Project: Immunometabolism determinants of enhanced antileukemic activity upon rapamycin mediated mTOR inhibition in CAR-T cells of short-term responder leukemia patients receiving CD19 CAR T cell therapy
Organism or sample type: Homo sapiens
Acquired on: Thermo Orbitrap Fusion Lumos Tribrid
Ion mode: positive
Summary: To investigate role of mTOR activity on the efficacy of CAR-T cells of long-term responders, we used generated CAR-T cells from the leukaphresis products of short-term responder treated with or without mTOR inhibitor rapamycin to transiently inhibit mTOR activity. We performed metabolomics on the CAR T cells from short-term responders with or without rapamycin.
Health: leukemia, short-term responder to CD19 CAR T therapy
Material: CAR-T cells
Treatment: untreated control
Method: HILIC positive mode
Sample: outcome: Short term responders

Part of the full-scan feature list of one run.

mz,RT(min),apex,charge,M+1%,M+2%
258.206,1.45,1.8e5,-,-,-
570.458,1.45,1.6e5,-,-,-
232.998,1.45,1.4e5,-,-,-
144.989,1.46,4.4e5,-,-,-
100.076,1.47,7.6e5,-,-,-
209.138,1.47,7.0e5,1,11,-
148.097,1.47,5.9e5,-,-,-
123.055,1.47,4.4e5,-,-,-
454.426,1.47,4.4e5,1,38,-
226.165,1.47,2.1e5,-,-,-
426.394,1.48,1.9e5,-,-,-
193.006,1.48,1.7e5,-,-,-
600.469,1.48,1.4e5,-,-,-
429.089,1.48,1.4e5,-,-,-
251.185,1.49,2.3e5,-,-,-
614.484,1.49,1.8e5,-,-,-
103.955,1.50,1.6e6,-,-,-
103.131,1.50,1.5e6,-,-,-
220.170,1.51,2.4e5,-,-,-
658.509,1.51,1.5e5,-,-,-
130.159,1.52,1.6e6,-,-,-
121.084,1.52,4.4e5,-,-,-
438.379,1.52,2.4e5,-,-,-
644.494,1.52,1.5e5,-,-,-
227.009,1.52,1.5e5,-,-,-
100.112,1.52,1.3e5,-,-,-
100.076,1.53,8.1e5,-,-,-
138.091,1.53,6.4e5,-,-,-
144.975,1.53,3.7e5,-,-,-
482.405,1.53,2.5e5,-,-,-
147.977,1.53,2.2e5,-,-,-
554.176,1.53,2.1e5,-,-,-
512.415,1.53,1.6e5,-,-,-
123.092,1.53,1.4e5,-,-,-
630.194,1.53,1.2e5,-,-,-
181.134,1.54,1.3e5,-,-,-
317.324,1.54,1.2e5,-,-,-
139.123,1.55,9.3e5,-,-,-
128.107,1.55,2.5e5,-,-,-
254.024,1.55,1.5e5,-,-,-
196.133,1.55,1.3e5,-,-,-
97.076,1.56,7.1e5,-,-,-
121.084,1.56,7.0e5,-,-,-
156.138,1.56,3.6e5,-,-,-
116.107,1.56,3.5e5,-,-,-
496.421,1.56,1.5e5,-,-,-
270.279,1.56,1.4e5,-,-,-
123.964,1.57,8.6e5,-,-,-
105.954,1.57,7.6e5,-,-,-
289.257,1.57,5.8e5,-,-,-
145.979,1.57,4.2e5,-,-,-
150.091,1.57,1.3e5,-,-,-
103.132,1.59,1.3e6,-,-,-
123.117,1.59,2.3e5,-,-,-
212.991,1.59,1.5e5,-,-,-
348.202,1.59,1.3e5,-,-,-
270.191,1.59,1.2e5,-,-,-
352.321,1.60,3.2e5,-,-,-
109.101,1.60,2.9e5,-,-,-
214.988,1.60,2.1e5,-,-,-
136.112,1.60,1.9e5,-,-,-
531.408,1.60,1.9e5,-,-,-
193.122,1.60,1.7e5,-,-,-
270.243,1.60,1.5e5,-,-,-
448.165,1.60,1.4e5,-,-,-
352.196,1.60,1.3e5,-,-,-
218.154,1.60,1.3e5,-,-,-
250.180,1.60,1.3e5,-,-,-
364.197,1.60,1.3e5,-,-,-
663.454,1.61,1.1e6,1,51,-
759.564,1.61,9.1e5,-,-,-
680.480,1.61,3.7e5,1,51,-
111.080,1.61,2.4e5,-,-,-
248.059,1.61,2.0e5,-,-,-
431.206,1.61,1.7e5,-,-,-
807.564,1.61,1.6e5,-,-,-
195.138,1.61,1.5e5,-,-,-
408.223,1.61,1.3e5,-,-,-
466.264,1.61,1.2e5,-,-,-
408.369,1.61,1.2e5,-,-,-
228.196,1.62,5.6e5,1,22,-
311.185,1.62,5.2e5,1,15,-
655.315,1.62,5.1e5,-,-,-
208.170,1.62,3.6e5,-,-,-
330.264,1.62,2.6e5,-,-,-
290.160,1.62,2.6e5,-,-,-
272.150,1.62,2.0e5,-,-,-
318.191,1.62,1.8e5,-,-,-
137.096,1.62,1.8e5,-,-,-
113.060,1.62,1.7e5,-,-,-
757.548,1.62,1.6e5,-,-,-
109.065,1.62,1.5e5,-,-,-
452.395,1.62,1.5e5,-,-,-
324.202,1.62,1.4e5,-,-,-
209.117,1.62,1.4e5,-,-,-
271.166,1.62,1.4e5,-,-,-
147.055,1.62,1.4e5,-,-,-
221.117,1.62,1.3e5,-,-,-
154.123,1.62,1.3e5,-,-,-
433.242,1.62,1.3e5,-,-,-
244.227,1.62,1.2e5,-,-,-
100.076,1.63,1.1e6,-,-,-
123.080,1.63,8.8e5,-,-,-
124.059,1.63,7.7e5,-,-,-
207.124,1.63,5.1e5,-,-,-
297.133,1.63,5.1e5,-,-,-
276.196,1.63,3.5e5,-,-,-
228.232,1.63,3.5e5,-,-,-
279.093,1.63,3.4e5,-,-,-
118.065,1.63,3.4e5,-,-,-
170.118,1.63,3.2e5,-,-,-
336.326,1.63,2.8e5,-,-,-
336.202,1.63,2.7e5,-,-,-
172.097,1.63,2.3e5,-,-,-
628.194,1.63,2.2e5,-,-,-
325.222,1.63,2.0e5,-,-,-
169.086,1.63,2.0e5,-,-,-
115.075,1.63,1.9e5,-,-,-
105.070,1.63,1.9e5,-,-,-
81.070,1.63,1.8e5,-,-,-
168.113,1.63,1.8e5,-,-,-
165.091,1.63,1.7e5,-,-,-
179.107,1.63,1.6e5,-,-,-
292.191,1.63,1.6e5,-,-,-
292.227,1.63,1.5e5,-,-,-
392.228,1.63,1.5e5,-,-,-
805.548,1.63,1.5e5,-,-,-
299.062,1.63,1.5e5,-,-,-
380.228,1.63,1.4e5,-,-,-
210.112,1.63,1.3e5,-,-,-
448.233,1.63,1.3e5,-,-,-
227.212,1.63,1.3e5,-,-,-
376.233,1.63,1.2e5,-,-,-
350.181,1.63,1.2e5,-,-,-
154.086,1.63,1.2e5,-,-,-
340.348,1.63,1.2e5,-,-,-
127.075,1.63,1.2e5,-,-,-
165.113,1.64,1.0e6,-,-,-
294.207,1.64,6.6e5,1,21,-
310.201,1.64,4.1e5,-,-,-
95.086,1.64,3.7e5,-,-,-
429.191,1.64,3.5e5,-,-,-
311.269,1.64,3.3e5,-,-,-
223.064,1.64,3.0e5,-,-,-
91.054,1.64,2.7e5,-,-,-
121.101,1.64,2.3e5,-,-,-
414.233,1.64,2.1e5,-,-,-
426.233,1.64,2.0e5,-,-,-
169.097,1.64,2.0e5,-,-,-
99.044,1.64,1.8e5,-,-,-
183.102,1.64,1.6e5,-,-,-
373.098,1.64,1.6e5,-,-,-
153.091,1.64,1.5e5,-,-,-
127.123,1.64,1.3e5,-,-,-
181.122,1.64,1.3e5,-,-,-
214.144,1.64,1.3e5,-,-,-
155.107,1.64,1.2e5,-,-,-
97.065,1.65,6.1e5,-,-,-
144.977,1.65,2.6e5,-,-,-
107.086,1.65,2.4e5,-,-,-
424.364,1.65,1.9e5,-,-,-
102.055,1.65,1.8e5,-,-,-
410.239,1.65,1.8e5,-,-,-
209.154,1.65,1.8e5,-,-,-
139.075,1.65,1.7e5,-,-,-
117.102,1.65,1.7e5,-,-,-
398.238,1.65,1.5e5,-,-,-
153.102,1.65,1.5e5,-,-,-
388.293,1.65,1.5e5,-,-,-
378.212,1.65,1.4e5,-,-,-
86.060,1.65,1.4e5,-,-,-
304.176,1.65,1.2e5,-,-,-
385.274,1.66,5.6e5,1,34,-
387.289,1.66,3.2e5,-,-,-
363.289,1.66,3.0e5,-,-,-
361.274,1.66,2.3e5,-,-,-
447.202,1.66,2.3e5,-,-,-
430.301,1.66,2.0e5,-,-,-
389.305,1.66,1.9e5,-,-,-
152.107,1.66,1.8e5,-,-,-
222.149,1.66,1.8e5,-,-,-
328.233,1.66,1.6e5,-,-,-
156.102,1.66,1.4e5,-,-,-
254.175,1.66,1.3e5,-,-,-
474.327,1.67,3.2e5,-,-,-
101.060,1.67,1.7e5,-,-,-
354.337,1.67,1.5e5,-,-,-
212.128,1.67,1.3e5,-,-,-
96.044,1.68,2.5e5,-,-,-
212.165,1.68,2.3e5,-,-,-
254.211,1.68,1.6e5,-,-,-
152.071,1.68,1.4e5,-,-,-
371.101,1.69,6.0e5,1,35,-
372.259,1.69,2.6e5,-,-,-
178.287,1.69,2.1e5,-,-,-
230.175,1.69,1.7e5,-,-,-
140.107,1.69,1.6e5,-,-,-
110.060,1.69,1.5e5,-,-,-
792.551,1.69,1.4e5,-,-,-
100.076,1.70,8.6e5,-,-,-
